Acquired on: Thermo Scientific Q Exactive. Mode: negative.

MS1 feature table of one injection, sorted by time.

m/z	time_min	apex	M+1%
241.031	6.92	1.9e5	-
804.003	6.92	1.1e5	-
149.024	6.92	7.6e4	-
171.057	6.92	7.2e4	-
944.512	6.92	7.2e4	-
252.055	6.92	7.1e4	-
132.954	6.92	5.6e4	-
692.671	6.94	3.0e5	-
479.992	6.94	1.7e5	-
333.477	6.94	1.4e5	-
70.927	6.94	1.4e5	-
781.675	6.94	1.2e5	108
429.651	6.94	1.2e5	-
587.995	6.94	1.1e5	-
678.332	6.94	1.0e5	-
799.343	6.94	9.2e4	-
819.673	6.94	7.3e4	-
835.510	6.94	7.1e4	-
661.996	6.94	5.6e4	-
445.988	6.97	3.1e5	-
428.986	6.97	2.7e5	-
480.658	6.97	2.5e5	-
481.323	6.97	2.4e5	-
326.488	6.97	2.3e5	-
641.665	6.97	2.2e5	-
542.495	6.97	2.2e5	-
659.998	6.97	2.2e5	-
697.997	6.97	2.1e5	-
550.663	6.97	1.9e5	-
493.486	6.97	1.9e5	35
518.656	6.97	1.8e5	109
692.005	6.97	1.7e5	-
659.333	6.97	1.7e5	-
496.329	6.97	1.5e5	-
800.009	6.97	1.5e5	-
604.998	6.97	1.4e5	-
639.668	6.97	1.2e5	-
838.506	6.97	1.2e5	-
589.992	6.97	1.1e5	-
392.985	6.97	1.1e5	-
768.003	6.97	1.0e5	-
176.953	6.97	1.0e5	-
540.498	6.97	1.0e5	-
928.341	6.97	1.0e5	-
194.976	6.97	9.4e4	-
355.485	6.97	9.3e4	-
732.666	6.97	9.1e4	-
748.337	6.97	9.0e4	-
764.008	6.97	9.0e4	-
329.982	6.97	8.7e4	-
390.988	6.97	8.0e4	-
925.012	6.97	7.8e4	-
705.501	6.97	7.5e4	-
870.680	6.97	7.1e4	-
787.667	6.97	5.5e4	-
110.917	6.99	4.0e5	-
466.984	6.99	4.0e5	-
783.007	6.99	3.9e5	44
434.491	6.99	3.8e5	-
426.989	6.99	3.7e5	-
516.658	6.99	3.6e5	99
487.495	6.99	3.6e5	-
275.481	6.99	3.4e5	-
444.657	6.99	3.4e5	-
276.480	6.99	3.4e5	-
352.989	6.99	3.2e5	-
496.994	6.99	3.2e5	30
277.478	6.99	3.1e5	-
838.673	6.99	3.1e5	98
428.320	6.99	3.0e5	-
697.331	6.99	3.0e5	-
551.328	6.99	3.0e5	23
513.996	6.99	2.9e5	-
514.994	6.99	2.9e5	77
622.999	6.99	2.8e5	-
380.490	6.99	2.6e5	-
622.000	6.99	2.6e5	-
597.495	6.99	2.6e5	-
426.323	6.99	2.5e5	-
730.003	6.99	2.3e5	37
519.987	6.99	2.2e5	-
640.999	6.99	2.2e5	-
304.979	6.99	2.2e5	-
447.319	6.99	2.2e5	-
463.655	6.99	2.2e5	-
570.993	6.99	2.1e5	59
787.001	6.99	2.1e5	-
595.498	6.99	2.0e5	-
172.098	6.99	1.9e5	-
307.974	6.99	1.9e5	-
405.993	6.99	1.9e5	-
765.339	6.99	1.9e5	-
677.001	6.99	1.9e5	37
800.674	6.99	1.8e5	-
802.671	6.99	1.8e5	-
409.321	6.99	1.8e5	-
764.673	6.99	1.8e5	-
461.658	6.99	1.7e5	-
781.009	6.99	1.7e5	75
873.342	6.99	1.7e5	-
642.996	6.99	1.7e5	-
479.326	6.99	1.6e5	-
605.664	6.99	1.6e5	-
642.330	6.99	1.6e5	-
587.330	6.99	1.6e5	-
464.321	6.99	1.6e5	-
541.496	6.99	1.6e5	-
675.003	6.99	1.6e5	-
643.662	6.99	1.6e5	-
872.676	6.99	1.6e5	-
660.664	6.99	1.5e5	-
657.335	6.99	1.5e5	-
767.338	6.99	1.5e5	-
408.656	6.99	1.5e5	-
514.662	6.99	1.5e5	-
834.678	6.99	1.5e5	135
874.674	6.99	1.5e5	-
979.347	6.99	1.4e5	-
675.669	6.99	1.4e5	-
658.002	6.99	1.4e5	-
594.500	6.99	1.4e5	-
926.345	6.99	1.4e5	-
549.997	6.99	1.3e5	-
875.338	6.99	1.3e5	-
178.950	6.99	1.3e5	-
698.663	6.99	1.2e5	-
804.669	6.99	1.1e5	-
661.330	6.99	1.1e5	-
980.012	6.99	1.1e5	-
430.317	6.99	1.1e5	-
836.509	6.99	1.1e5	-
486.496	6.99	1.1e5	-
502.320	6.99	1.1e5	-
589.327	6.99	1.1e5	-
196.973	6.99	1.1e5	-
586.664	6.99	1.1e5	-
917.509	6.99	1.0e5	-
925.679	6.99	1.0e5	-
440.482	6.99	1.0e5	-
916.512	6.99	9.9e4	-
728.007	6.99	9.5e4	-
278.477	6.99	9.3e4	-
944.679	6.99	9.2e4	156
468.981	6.99	8.9e4	-
593.501	6.99	8.8e4	-
819.008	6.99	8.6e4	-
328.983	6.99	8.6e4	-
143.970	6.99	8.4e4	-
728.671	6.99	8.2e4	125
141.973	6.99	8.2e4	-
442.660	6.99	8.0e4	-
805.333	6.99	7.3e4	-
768.668	6.99	6.9e4	-
749.002	6.99	6.8e4	-
254.971	6.99	6.5e4	-
948.007	6.99	6.5e4	-
273.484	6.99	6.5e4	-
521.984	6.99	5.4e4	-
146.967	7.01	3.9e5	-
693.337	7.01	3.6e5	23
623.997	7.01	3.4e5	-
784.338	7.01	3.4e5	-
438.485	7.01	3.2e5	-
427.654	7.01	3.2e5	-
385.482	7.01	3.1e5	-
836.676	7.01	3.1e5	119
492.487	7.01	3.0e5	-
552.660	7.01	3.0e5	-
551.994	7.01	2.9e5	-
446.654	7.01	2.9e5	-
783.673	7.01	2.5e5	-
543.493	7.01	2.4e5	-
300.985	7.01	2.4e5	-
481.989	7.01	2.3e5	-
443.991	7.01	2.2e5	-
944.013	7.01	2.2e5	66
544.492	7.01	2.1e5	-
458.996	7.01	2.1e5	-
274.483	7.01	2.1e5	-
801.341	7.01	2.0e5	-
802.006	7.01	2.0e5	-
462.324	7.01	2.0e5	-
203.043	7.01	2.0e5	-
413.981	7.01	1.9e5	-
625.994	7.01	1.8e5	48
553.991	7.01	1.8e5	-
874.008	7.01	1.8e5	-
785.670	7.01	1.8e5	76
803.336	7.01	1.8e5	-
359.979	7.01	1.7e5	-
482.655	7.01	1.7e5	-
766.671	7.01	1.7e5	-
501.654	7.01	1.7e5	-
569.995	7.01	1.6e5	-
545.490	7.01	1.6e5	56
439.484	7.01	1.6e5	-
568.996	7.01	1.6e5	-
834.012	7.01	1.5e5	-
677.666	7.01	1.5e5	-
840.670	7.01	1.5e5	112
599.492	7.01	1.5e5	60
640.333	7.01	1.5e5	-
459.995	7.01	1.5e5	-
164.012	7.01	1.5e5	-
425.657	7.01	1.4e5	-
433.493	7.01	1.4e5	-
871.345	7.01	1.4e5	-
872.010	7.01	1.3e5	-
386.481	7.01	1.3e5	-
443.325	7.01	1.3e5	-
927.675	7.01	1.2e5	-
730.670	7.01	1.2e5	68
606.995	7.01	1.2e5	-
567.998	7.01	1.2e5	-
942.015	7.01	1.2e5	85
842.001	7.01	1.1e5	-
978.681	7.01	1.1e5	-
392.319	7.01	1.0e5	-
147.066	7.01	1.0e5	-
929.007	7.01	9.7e4	-
291.210	7.01	9.2e4	-
319.241	7.01	8.5e4	-
330.980	7.01	8.4e4	-
585.998	7.01	8.2e4	-
756.506	7.01	8.0e4	-
943.347	7.01	7.8e4	-
733.998	7.01	7.2e4	-
231.953	7.01	7.2e4	-
679.663	7.01	6.5e4	-
192.067	7.01	6.4e4	-
129.941	7.01	6.4e4	-
180.947	7.01	5.9e4	-
704.500	7.01	5.2e4	-
221.053	7.01	5.2e4	-
102.020	7.04	4.1e5	-
158.082	7.04	3.3e5	-
596.497	7.04	2.7e5	-
105.019	7.04	2.5e5	-
406.991	7.04	2.0e5	-
112.999	7.04	2.0e5	-
103.023	7.04	2.0e5	-
598.494	7.04	2.0e5	-
121.033	7.04	1.6e5	-
360.978	7.04	1.6e5	-
193.070	7.04	1.5e5	-
129.019	7.04	1.4e5	-
163.040	7.04	1.3e5	-
201.113	7.04	1.2e5	-
621.001	7.04	1.2e5	-
676.335	7.04	1.2e5	-
138.067	7.04	1.2e5	-
159.025	7.04	9.8e4	-
195.889	7.04	9.7e4	-
213.045	7.04	9.2e4	-
757.504	7.04	9.2e4	-
567.000	7.04	8.4e4	-
115.004	7.04	7.8e4	-
201.967	7.04	6.8e4	-
329.093	7.06	4.0e5	-
624.996	7.06	2.3e5	-
127.015	7.06	1.8e5	-
126.031	7.06	1.8e5	-
208.065	7.06	1.7e5	-
130.051	7.06	1.6e5	-
122.045	7.06	1.0e5	-
125.097	7.06	7.9e4	-
182.003	7.06	5.7e4	-
144.067	7.09	1.9e5	-
185.082	7.09	1.4e5	-
200.932	7.09	1.3e5	-
146.867	7.09	1.2e5	-
118.051	7.09	8.8e4	-
197.958	7.09	8.7e4	-
126.056	7.09	8.6e4	-
198.935	7.09	8.4e4	-
198.954	7.11	3.7e5	-
165.078	7.11	2.0e5	-
108.902	7.11	1.5e5	-
144.870	7.11	1.2e5	-
215.010	7.11	8.1e4	-
112.040	7.11	7.1e4	-
128.072	7.11	7.1e4	-
159.103	7.11	5.5e4	-
145.087	7.11	4.8e4	-
100.004	7.11	4.7e4	-
179.038	7.13	2.7e5	-
219.175	7.13	2.6e5	-
74.024	7.13	2.1e5	-
98.025	7.13	1.9e5	-
118.970	7.13	1.6e5	-
157.087	7.13	1.6e5	-
143.071	7.13	1.5e5	-
128.892	7.13	1.3e5	-
137.024	7.13	1.3e5	-
71.014	7.13	1.2e5	-
130.889	7.13	1.2e5	-
252.942	7.13	1.1e5	-
171.066	7.13	1.0e5	-
335.125	7.13	9.1e4	-
141.092	7.13	8.2e4	-
186.114	7.13	6.6e4	-
232.925	7.13	6.2e4	-
257.925	7.13	5.8e4	-
76.031	7.13	5.4e4	-
464.302	7.13	4.9e4	-
254.939	7.13	4.4e4	-
115.041	7.13	4.3e4	-
111.009	7.13	4.3e4	-
222.968	7.13	3.7e4	-
157.908	7.16	3.9e5	-
106.041	7.16	3.8e5	-
135.045	7.16	3.3e5	-
122.061	7.16	3.2e5	-
162.842	7.16	3.0e5	-
258.921	7.16	2.8e5	-
158.061	7.16	2.7e5	-
130.957	7.16	2.7e5	-
98.967	7.16	2.6e5	-
227.202	7.16	2.3e5	-
287.034	7.16	2.2e5	-
276.978	7.16	1.9e5	-
218.094	7.16	1.9e5	13
144.045	7.16	1.8e5	-
108.046	7.16	1.6e5	-
312.909	7.16	1.5e5	26
276.932	7.16	1.2e5	-
323.011	7.16	1.1e5	-
131.071	7.16	1.1e5	-
130.996	7.16	1.1e5	-
329.923	7.16	9.6e4	-
122.025	7.16	9.4e4	-
132.954	7.16	9.2e4	-
278.975	7.16	8.0e4	-
205.047	7.16	7.9e4	-
82.030	7.16	7.7e4	-
80.965	7.16	7.6e4	-
166.836	7.16	7.1e4	-
167.997	7.16	6.7e4	-
145.041	7.16	6.6e4	-
99.045	7.16	6.4e4	-
222.991	7.16	5.6e4	-
114.056	7.16	5.1e4	-
263.097	7.16	4.9e4	-
365.012	7.16	4.4e4	-
151.063	7.16	4.4e4	-
168.832	7.16	4.3e4	-
259.921	7.16	4.1e4	-
89.052	7.16	3.8e4	-
208.061	7.16	3.8e4	-
92.025	7.16	3.6e4	-
210.932	7.18	3.7e5	-
236.045	7.18	3.6e5	-
173.004	7.18	3.3e5	-
184.927	7.18	3.1e5	-
164.839	7.18	2.8e5	-
135.895	7.18	2.5e5	-
74.024	7.18	2.5e5	-
146.025	7.18	2.3e5	-
205.050	7.18	2.2e5	-
150.887	7.18	2.1e5	-
171.103	7.18	2.0e5	-
148.040	7.18	1.9e5	-
279.233	7.18	1.6e5	18
220.031	7.18	1.5e5	-
270.798	7.18	1.4e5	-
210.842	7.18	1.4e5	-
223.029	7.18	1.3e5	-
132.900	7.18	1.3e5	-
225.026	7.18	1.3e5	-
187.039	7.18	1.2e5	-
175.001	7.18	1.2e5	-
166.835	7.18	1.0e5	-
94.030	7.18	1.0e5	-
136.040	7.18	1.0e5	-
137.892	7.18	9.4e4	-
134.036	7.18	9.4e4	-
164.838	7.18	8.6e4	-
144.111	7.18	8.4e4	-
154.881	7.18	8.2e4	-
114.020	7.18	7.7e4	-
188.023	7.18	7.7e4	-
300.968	7.18	7.6e4	-
192.030	7.18	6.9e4	-
207.047	7.18	6.8e4	-
137.987	7.18	6.8e4	-
186.104	7.18	6.7e4	-
233.045	7.18	6.7e4	-
118.030	7.18	6.1e4	-
194.046	7.18	6.0e4	-
227.023	7.18	5.9e4	-
72.993	7.18	5.8e4	-
165.837	7.18	5.7e4	-
170.082	7.18	5.7e4	-
120.045	7.18	5.4e4	-
188.035	7.18	4.9e4	-
155.108	7.18	4.8e4	-
226.014	7.18	4.8e4	-
107.036	7.18	4.7e4	-
147.031	7.18	4.6e4	-
211.036	7.18	4.6e4	-
